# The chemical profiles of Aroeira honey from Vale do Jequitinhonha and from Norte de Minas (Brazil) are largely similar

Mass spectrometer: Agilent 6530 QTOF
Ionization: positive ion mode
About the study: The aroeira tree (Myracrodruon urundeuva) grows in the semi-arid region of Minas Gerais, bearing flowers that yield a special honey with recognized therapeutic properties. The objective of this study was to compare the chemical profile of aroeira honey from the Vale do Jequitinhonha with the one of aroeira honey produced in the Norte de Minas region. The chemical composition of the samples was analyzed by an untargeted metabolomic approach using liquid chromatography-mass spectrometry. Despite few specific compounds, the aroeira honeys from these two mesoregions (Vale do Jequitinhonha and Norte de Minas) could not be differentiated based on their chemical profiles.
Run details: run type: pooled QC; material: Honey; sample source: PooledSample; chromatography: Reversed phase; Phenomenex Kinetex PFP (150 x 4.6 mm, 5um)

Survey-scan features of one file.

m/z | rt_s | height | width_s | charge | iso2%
170.996 | 683 | 1.0e3 | 17 | - | -
151.110 | 683 | 1.4e3 | 8 | - | -
239.087 | 683 | 1.4e3 | 9 | - | -
335.145 | 683 | 1.3e3 | 6 | - | -
213.041 | 683 | 1.3e3 | 7 | - | -
221.116 | 683 | 1.1e3 | 12 | - | -
361.099 | 683 | 1.0e3 | 3 | - | -
313.177 | 683 | 1.0e3 | 5 | - | -
315.154 | 684 | 3.3e3 | 10 | - | -
264.053 | 684 | 3.2e3 | 5 | - | -
420.200 | 684 | 2.8e3 | 6 | - | -
201.121 | 684 | 1.8e3 | 4 | - | -
123.114 | 684 | 1.6e3 | 8 | - | -
191.141 | 684 | 1.6e3 | 5 | - | -
271.113 | 684 | 1.4e3 | 6 | - | -
209.151 | 684 | 1.4e3 | 4 | - | -
194.995 | 684 | 1.3e3 | 4 | - | -
223.025 | 684 | 1.3e3 | 4 | - | -
289.127 | 684 | 1.3e3 | 7 | - | -
243.058 | 684 | 1.2e3 | 6 | - | -
167.035 | 684 | 1.2e3 | 9 | - | -
209.113 | 684 | 1.1e3 | 11 | - | -
575.210 | 684 | 1.0e3 | 3 | - | -
210.967 | 684 | 2.9e3 | 5 | - | -
221.066 | 684 | 2.6e3 | 4 | - | -
220.026 | 684 | 2.3e3 | 4 | - | -
483.169 | 684 | 1.9e3 | 6 | - | -
247.082 | 684 | 1.8e3 | 4 | - | -
107.047 | 684 | 1.7e3 | 6 | - | -
271.087 | 684 | 1.7e3 | 4 | - | -
303.145 | 684 | 1.7e3 | 6 | - | -
202.010 | 684 | 1.4e3 | 2 | - | -
165.053 | 684 | 1.4e3 | 14 | - | -
226.015 | 684 | 1.4e3 | 4 | - | -
324.974 | 684 | 1.2e3 | 5 | - | -
221.111 | 684 | 1.0e3 | 5 | - | -
289.120 | 684 | 1.0e3 | 5 | - | -
387.052 | 685 | 4.5e3 | 3 | - | -
130.063 | 685 | 4.5e3 | 5 | - | -
193.015 | 685 | 3.7e3 | 4 | - | -
255.116 | 685 | 3.7e3 | 5 | - | -
225.014 | 685 | 3.6e3 | 4 | - | -
385.077 | 685 | 3.2e3 | 5 | - | -
377.083 | 685 | 3.1e3 | 3 | - | -
597.309 | 685 | 2.7e3 | 4 | - | -
217.036 | 685 | 2.7e3 | 5 | - | -
367.140 | 685 | 2.5e3 | 6 | - | -
265.037 | 685 | 2.5e3 | 5 | - | -
177.992 | 685 | 2.3e3 | 4 | - | -
389.118 | 685 | 2.2e3 | 4 | - | -
190.999 | 685 | 2.2e3 | 5 | - | -
262.974 | 685 | 2.0e3 | 5 | - | -
521.164 | 685 | 1.9e3 | 3 | - | -
575.088 | 685 | 1.9e3 | 2 | - | -
222.020 | 685 | 1.6e3 | 4 | - | -
240.991 | 685 | 1.5e3 | 5 | - | -
369.099 | 685 | 1.5e3 | 5 | - | -
307.056 | 685 | 1.3e3 | 4 | - | -
581.104 | 685 | 1.3e3 | 3 | - | -
252.060 | 685 | 1.2e3 | 5 | - | -
379.102 | 685 | 1.2e3 | 3 | - | -
311.083 | 685 | 1.2e3 | 4 | - | -
223.091 | 685 | 1.2e3 | 3 | - | -
137.962 | 685 | 1.2e3 | 43 | - | -
147.980 | 685 | 1.2e3 | 4 | - | -
149.128 | 685 | 1.1e3 | 7 | - | -
143.062 | 685 | 1.1e3 | 13 | - | -
320.116 | 685 | 1.1e3 | 5 | - | -
161.026 | 685 | 1.1e3 | 4 | - | -
323.140 | 685 | 1.1e3 | 4 | - | -
359.167 | 685 | 1.1e3 | 4 | - | -
127.977 | 685 | 1.0e3 | 3 | - | -
248.076 | 685 | 4.2e3 | 5 | - | -
108.055 | 685 | 3.7e3 | 5 | - | -
265.039 | 685 | 2.8e3 | 4 | - | -
178.997 | 685 | 2.4e3 | 4 | - | -
559.115 | 685 | 2.4e3 | 3 | - | -
375.072 | 685 | 2.2e3 | 3 | - | -
221.064 | 685 | 2.1e3 | 4 | - | -
249.072 | 685 | 1.9e3 | 3 | - | -
163.004 | 685 | 1.9e3 | 5 | - | -
255.088 | 685 | 1.7e3 | 7 | - | -
227.011 | 685 | 1.4e3 | 5 | - | -
209.005 | 685 | 1.4e3 | 5 | - | -
317.116 | 685 | 1.3e3 | 20 | - | -
324.969 | 685 | 1.2e3 | 4 | - | -
106.040 | 685 | 1.2e3 | 4 | - | -
451.019 | 685 | 1.2e3 | 5 | - | -
227.056 | 685 | 1.2e3 | 3 | - | -
455.030 | 685 | 1.2e3 | 4 | - | -
325.152 | 685 | 1.2e3 | 5 | - | -
277.100 | 685 | 1.1e3 | 6 | - | -
250.076 | 685 | 1.1e3 | 4 | - | -
369.060 | 686 | 2.3e3 | 15 | - | -
363.112 | 686 | 2.2e3 | 12 | - | -
136.073 | 686 | 1.8e3 | 4 | - | -
109.061 | 686 | 1.7e3 | 5 | - | -
325.156 | 686 | 1.1e3 | 4 | - | -
281.097 | 686 | 1.1e3 | 5 | - | -
433.106 | 686 | 1.1e3 | 4 | - | -
